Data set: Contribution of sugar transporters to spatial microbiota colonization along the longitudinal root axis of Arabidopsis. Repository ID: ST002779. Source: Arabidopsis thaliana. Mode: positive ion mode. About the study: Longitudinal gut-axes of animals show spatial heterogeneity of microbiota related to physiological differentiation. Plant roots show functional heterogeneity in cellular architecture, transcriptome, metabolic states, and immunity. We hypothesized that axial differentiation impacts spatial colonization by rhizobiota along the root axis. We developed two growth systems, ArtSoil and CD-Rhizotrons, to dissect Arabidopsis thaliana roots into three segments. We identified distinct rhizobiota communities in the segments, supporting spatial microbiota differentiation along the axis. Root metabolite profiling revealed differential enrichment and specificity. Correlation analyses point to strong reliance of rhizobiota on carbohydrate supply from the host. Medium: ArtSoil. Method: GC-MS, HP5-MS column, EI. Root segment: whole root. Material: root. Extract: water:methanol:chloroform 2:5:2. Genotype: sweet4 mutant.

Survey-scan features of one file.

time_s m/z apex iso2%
676 113.0 4.5e3 -
676 110.0 4.4e3 -
677 61.0 1.9e4 -
677 159.1 7.7e3 -
677 76.0 5.9e3 -
677 97.1 5.6e3 -
677 237.1 4.8e3 -
677 96.1 2.3e4 -
677 171.1 1.0e4 -
677 83.1 7.7e3 -
677 82.0 6.8e3 -
677 124.1 5.4e3 -
677 95.0 3.8e3 -
677 81.0 3.8e3 -
677 145.0 3.4e3 -
677 276.1 1.7e4 10
677 283.1 3.6e3 14
677 186.0 1.9e4 -
677 173.1 5.5e3 -
677 248.1 5.2e3 14
677 201.0 4.1e3 -
679 232.1 1.3e4 13
679 130.0 2.4e4 -
679 161.0 3.0e3 -
680 133.0 2.4e4 -
680 131.0 2.3e4 -
680 146.1 1.5e4 -
680 144.2 1.3e4 -
680 117.0 1.3e4 -
680 214.1 1.1e4 -
680 116.0 6.4e3 -
680 132.0 6.3e3 -
680 115.0 6.1e3 -
680 102.0 5.6e3 -
680 128.0 5.4e3 -
680 99.0 5.3e3 -
680 219.1 4.9e3 -
680 204.0 3.7e3 -
680 200.1 3.3e3 -
680 288.1 3.3e3 -
680 187.1 3.1e3 -
680 215.1 3.0e3 -
680 114.0 8.1e3 -
680 68.0 6.2e3 -
680 101.0 6.1e3 -
680 112.0 4.1e3 -
680 119.0 3.3e3 -
680 98.0 3.0e3 -
680 113.0 3.8e3 -
681 255.9 3.3e3 -
682 299.0 4.7e3 19
683 144.0 6.0e3 -
683 230.1 5.9e3 -
683 113.0 4.2e3 -
683 252.0 2.8e3 -
683 159.1 1.8e4 9
683 157.0 1.8e4 -
683 83.1 1.7e4 -
683 213.1 1.6e4 -
683 111.1 1.3e4 -
683 143.0 1.2e4 -
683 139.1 1.1e4 -
683 109.1 8.5e3 -
683 216.1 8.2e3 -
683 215.1 5.6e3 -
683 96.1 4.0e3 -
683 201.1 3.8e3 -
683 229.2 2.2e4 -
683 245.1 2.1e4 7
683 231.1 2.0e4 6
683 115.1 1.2e4 -
683 132.0 8.5e3 -
683 95.0 3.6e3 -
683 211.0 3.0e3 -
684 100.0 7.5e3 -
684 141.0 2.9e3 -
684 171.1 1.6e4 -
684 199.0 5.3e3 -
684 172.1 3.9e3 -
684 329.1 5.4e3 21
684 257.1 5.3e3 -
686 217.1 5.9e3 -
686 186.0 2.9e3 -
687 107.0 6.3e3 -
687 175.1 2.8e3 -
688 207.0 5.4e3 12
688 247.1 3.6e3 15
688 191.0 3.1e3 -
688 91.0 3.7e3 -
688 221.1 3.2e3 -
688 120.1 1.4e4 -
688 146.1 8.8e3 -
688 243.1 3.2e3 -
691 239.0 1.9e4 13
691 342.1 1.1e4 16
691 232.1 4.8e3 -
691 142.1 3.7e3 -
692 292.1 1.6e4 14
692 217.1 6.6e3 -
692 221.0 3.1e3 -
692 447.1 2.9e3 23
692 220.1 7.9e3 -
692 205.1 7.8e3 -
693 83.0 4.7e3 -
693 231.1 2.7e3 -
693 191.0 4.4e3 -
694 186.0 4.2e3 -
694 232.0 9.3e3 14
694 242.1 4.8e3 -
694 275.1 3.7e3 21
694 214.0 3.3e3 -
696 218.1 2.5e4 -
696 100.0 5.8e3 -
696 243.1 6.3e3 -
697 221.1 2.1e4 13
697 207.0 6.9e3 26
697 295.1 5.0e3 -
697 341.0 3.8e3 -
698 355.0 3.1e3 -
698 281.0 2.7e3 -
698 129.0 4.0e3 -
698 219.1 1.2e4 -
700 83.1 3.9e3 -
701 217.1 2.7e4 11
701 205.1 5.6e3 -
701 220.1 5.6e3 -
701 362.1 2.8e3 -
702 292.1 1.1e4 18
702 102.0 2.7e3 -
702 204.0 3.9e3 -
704 383.2 4.5e3 10
704 83.0 2.7e3 -
704 169.1 7.0e3 -
705 247.1 5.9e3 18
705 129.0 9.2e3 -
705 156.0 4.7e3 -
705 155.1 3.5e3 -
705 157.0 3.0e3 -
705 198.0 6.2e3 -
705 100.0 5.9e3 -
705 257.0 4.6e3 -
705 349.1 2.7e3 -
706 185.0 3.0e3 -
707 383.2 2.8e4 12
707 363.1 2.4e4 7
707 184.0 8.4e3 -
707 70.0 5.9e3 -
707 110.0 5.8e3 -
707 224.0 4.1e3 -
708 299.0 1.1e4 15
708 115.0 5.6e3 -
708 84.1 1.2e4 -
708 116.0 4.7e3 -
708 133.0 1.8e4 -
708 250.1 7.8e3 10
708 132.0 7.3e3 -
708 146.1 7.2e3 -
708 105.0 7.0e3 -
708 91.0 6.6e3 -
708 102.0 5.1e3 -
708 118.0 4.8e3 -
708 104.0 3.4e3 -
709 83.0 2.8e3 -
709 245.1 2.7e3 -
715 145.0 4.0e3 -
715 245.1 3.1e3 -
716 74.1 1.8e4 -
716 244.1 1.0e4 -
716 118.0 1.0e4 -
716 128.0 9.3e3 -
716 143.0 9.1e3 -
716 132.0 9.1e3 -
716 261.1 8.7e3 16
716 129.0 7.3e3 -
716 141.1 7.1e3 -
716 144.0 6.0e3 -
716 186.0 6.0e3 -
716 233.1 5.9e3 -
716 157.0 5.4e3 -
716 114.1 5.0e3 -
716 276.1 4.9e3 -
716 70.0 4.8e3 -
716 215.1 4.6e3 -
716 158.1 4.5e3 -
716 61.0 4.4e3 -
716 142.1 4.2e3 -
716 202.0 4.1e3 -
716 189.0 3.3e3 -
716 190.0 3.1e3 -
716 187.0 2.7e3 -
716 100.0 1.2e4 -
716 115.0 6.7e3 -
716 101.0 4.4e3 -
716 171.0 3.7e3 -
716 102.0 3.3e3 -
716 232.1 2.7e3 -
716 234.1 2.2e4 9
716 133.0 1.1e4 -
716 103.0 9.6e3 -
716 231.1 9.1e3 -
716 393.1 3.8e3 25
716 89.0 3.4e3 -
716 119.0 3.4e3 -
716 259.1 3.1e3 -
716 220.0 2.8e3 -
716 277.1 2.9e3 -
716 175.0 2.8e3 -
716 191.1 8.6e3 -
716 71.0 5.4e3 -
716 221.1 3.8e3 -
716 305.1 2.7e3 -
717 217.1 1.7e4 -
717 218.1 9.1e3 -
717 299.0 3.3e3 -
717 219.1 2.8e3 -
718 155.0 3.0e3 -
719 227.0 7.0e3 14
719 344.1 2.8e3 -
720 211.0 2.3e4 11
720 225.0 2.8e3 -
720 283.0 8.2e3 -
721 157.0 4.4e3 -
722 156.0 6.3e3 -
723 327.1 4.5e3 20
723 174.0 3.1e3 -
724 295.1 3.1e3 -
724 244.1 5.5e3 -
725 217.1 1.8e4 17
726 292.1 3.5e3 19
728 159.1 7.1e3 -
728 186.0 3.9e3 -
728 190.1 3.4e3 -
728 215.1 3.2e3 -
728 216.1 6.7e3 -
728 188.0 6.3e3 -
728 144.0 4.4e3 -
728 243.1 4.3e3 -
728 162.0 3.6e3 -
728 70.1 1.1e4 -
728 143.0 6.2e3 -
728 102.0 6.2e3 -
731 258.1 2.6e4 11
731 221.1 1.2e4 -
731 114.0 1.1e4 -
731 72.1 1.1e4 -
731 113.0 1.0e4 -
731 132.0 1.0e4 -
731 115.0 1.0e4 -
731 117.0 9.5e3 -
731 174.1 9.2e3 -
731 101.0 9.2e3 -
731 202.1 8.5e3 -
731 203.1 7.0e3 -
731 220.1 5.4e3 -
731 321.1 5.2e3 -
731 155.1 5.1e3 -
731 61.0 4.4e3 -
731 275.1 4.2e3 -
731 99.0 4.2e3 -
731 135.0 4.2e3 -
731 83.0 3.6e3 -
731 130.0 2.0e4 -
731 140.0 1.4e4 -
731 320.1 1.3e4 -
731 274.1 1.3e4 -
731 219.1 1.2e4 -
731 214.0 6.8e3 -
731 116.0 5.2e3 -
731 112.0 4.8e3 -
731 172.0 4.4e3 -
731 189.0 4.0e3 -
731 190.1 3.8e3 -
731 119.0 3.2e3 -
731 141.1 3.1e3 -
731 244.1 4.3e3 -
731 154.0 3.6e3 -
731 273.1 3.0e3 -
731 217.1 1.4e4 -
733 188.1 7.2e3 -
733 98.0 4.8e3 -
733 282.1 2.7e3 -
734 267.1 8.7e3 14
734 223.1 6.2e3 -
734 262.1 1.1e4 12
736 100.0 1.3e4 -
736 294.1 2.8e3 -
736 267.1 2.8e3 -
737 134.0 2.1e4 -
737 62.0 1.2e4 -
737 68.1 9.0e3 -
737 91.1 7.5e3 -
737 266.1 6.4e3 -
737 63.0 5.5e3 -
737 89.0 4.0e3 -
737 82.1 2.5e4 -
737 108.1 2.3e4 -
737 97.1 2.1e4 -
737 94.1 1.9e4 -
737 136.1 1.8e4 -
737 170.1 1.7e4 -
737 81.1 1.7e4 -
737 80.1 1.5e4 -
737 122.1 1.5e4 24
737 95.1 1.4e4 -
737 67.0 1.3e4 -
737 93.0 1.2e4 -
737 109.1 9.9e3 -
737 84.1 5.4e3 -
737 119.0 5.3e3 -
737 145.1 5.0e3 -
737 121.1 4.9e3 -
737 70.0 4.5e3 -
737 153.0 3.3e3 -
737 87.0 5.7e3 -
737 120.0 3.4e3 -
739 180.0 2.7e3 -
740 215.1 3.8e3 -
740 214.1 3.7e3 -
740 303.2 1.8e4 22
740 218.1 1.6e4 20
740 172.1 9.7e3 -
740 114.1 8.9e3 -
740 213.1 8.9e3 -
740 116.0 6.1e3 -
740 202.0 5.4e3 -
740 232.1 5.4e3 -
740 205.0 3.4e3 -
740 243.0 3.1e3 -
740 231.1 1.9e4 -
740 217.1 1.5e4 -
740 141.1 6.2e3 -
740 420.2 4.3e3 -
740 203.1 3.8e3 -
740 330.1 3.1e3 -
740 142.0 2.9e3 -
740 102.0 3.1e3 -
741 204.1 1.2e4 -
741 191.0 4.0e3 -
741 333.1 4.0e3 -
741 86.0 3.5e3 -
741 229.0 2.8e3 -
741 174.1 2.1e4 -
741 175.1 5.9e3 -
741 197.1 4.2e3 -
741 286.1 2.7e3 -
742 285.0 3.3e3 -
742 377.1 7.0e3 9
742 397.2 7.7e3 17
743 117.0 1.2e4 -
743 129.0 5.4e3 -
743 257.1 1.0e4 17
743 132.0 5.8e3 -
744 283.0 3.3e3 -
745 211.0 5.4e3 -
748 207.0 4.3e3 21
748 591.2 2.9e3 -
748 326.1 8.5e3 -
748 327.0 4.4e3 -
748 341.0 3.2e3 -
749 271.0 3.1e3 20
750 232.0 3.3e3 -
750 222.0 4.3e3 -
750 403.0 3.3e3 -
750 221.1 1.5e4 -
750 245.1 1.5e4 18
750 281.0 1.2e4 19
750 401.0 1.0e4 -
750 205.0 4.2e3 -
750 415.0 4.0e3 -
750 231.1 5.4e3 -
750 267.0 3.3e3 -
750 157.0 2.9e3 -
753 243.1 1.0e4 -
753 217.1 8.2e3 -
753 306.1 2.7e3 -
753 244.1 3.3e3 -
757 226.1 2.9e3 -
758 275.1 4.5e3 -
760 134.0 2.2e4 -
760 86.0 7.3e3 -
760 171.0 5.0e3 -
760 363.1 4.3e3 22
760 261.1 3.7e3 -
760 89.0 3.5e3 -
760 204.1 2.7e4 -
760 118.1 2.7e4 -
760 216.1 2.7e4 -
760 114.1 2.6e4 -
760 103.0 2.3e4 -
760 203.1 2.2e4 -
760 172.1 2.2e4 -
760 72.1 2.1e4 -
760 128.0 2.0e4 -
760 144.0 1.8e4 -
760 169.0 1.4e4 -
760 214.1 1.4e4 -
760 244.1 1.3e4 -
760 146.1 1.3e4 -
760 245.1 1.3e4 -
760 101.0 1.2e4 -
